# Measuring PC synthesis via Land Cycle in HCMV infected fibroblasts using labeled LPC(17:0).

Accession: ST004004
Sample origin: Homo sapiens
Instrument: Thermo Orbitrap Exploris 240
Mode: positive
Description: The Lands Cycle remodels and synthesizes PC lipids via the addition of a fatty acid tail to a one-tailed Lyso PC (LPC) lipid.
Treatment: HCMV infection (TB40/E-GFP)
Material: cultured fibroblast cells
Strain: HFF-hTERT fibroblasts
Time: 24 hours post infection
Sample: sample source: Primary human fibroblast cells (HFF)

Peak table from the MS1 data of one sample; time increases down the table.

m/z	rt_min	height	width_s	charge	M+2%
1037.8340	9.38	2.9e5	5	1	29
713.5464	9.38	2.0e5	5	-	-
728.6560	9.38	1.7e5	3	-	-
1216.0276	9.38	1.5e5	4	-	-
700.6246	9.38	1.4e5	4	-	-
814.7096	9.38	1.3e5	4	-	-
735.5716	9.38	1.3e5	7	-	-
800.5226	9.38	1.1e5	4	-	-
1047.7826	9.38	1.0e5	5	-	-
1005.7350	9.38	9.6e4	5	-	-
705.5800	9.38	9.2e4	4	-	-
620.5609	9.38	9.2e4	4	-	-
727.5624	9.38	9.0e4	3	-	-
767.5067	9.38	8.7e4	3	-	-
489.4154	9.38	8.2e4	11	-	-
769.6733	9.38	7.7e4	13	-	-
881.8346	9.38	7.2e4	3	-	-
574.3160	9.38	6.3e4	16	-	-
904.7588	9.38	5.7e4	8	-	-
462.2658	9.38	5.5e4	166	-	-
828.6833	9.40	1.2e5	18	1	-
393.2910	9.40	1.1e5	6	-	-
550.2174	9.40	9.7e4	8	-	-
299.0616	9.40	6.4e4	86	-	-
228.9653	9.40	6.4e4	3	-	-
902.8139	9.40	5.7e4	6	-	-
634.6493	9.41	5.7e5	5	1	11
846.2912	9.41	2.9e5	3	1	52
647.5218	9.42	2.3e5	72	-	-
735.7694	9.42	8.0e4	4	-	-
928.7585	9.42	7.6e4	14	-	-
656.6310	9.42	6.5e4	4	-	-
674.6415	9.44	2.2e5	3	1	-
753.7801	9.44	9.4e4	5	-	-
367.3359	9.45	2.2e5	4	1	-
768.7221	9.45	1.4e5	5	1	-
736.6599	9.45	5.7e4	4	-	-
689.5839	9.46	2.4e5	6	1	-
684.6285	9.46	2.3e5	6	1	-
814.6680	9.46	1.2e5	7	1	-
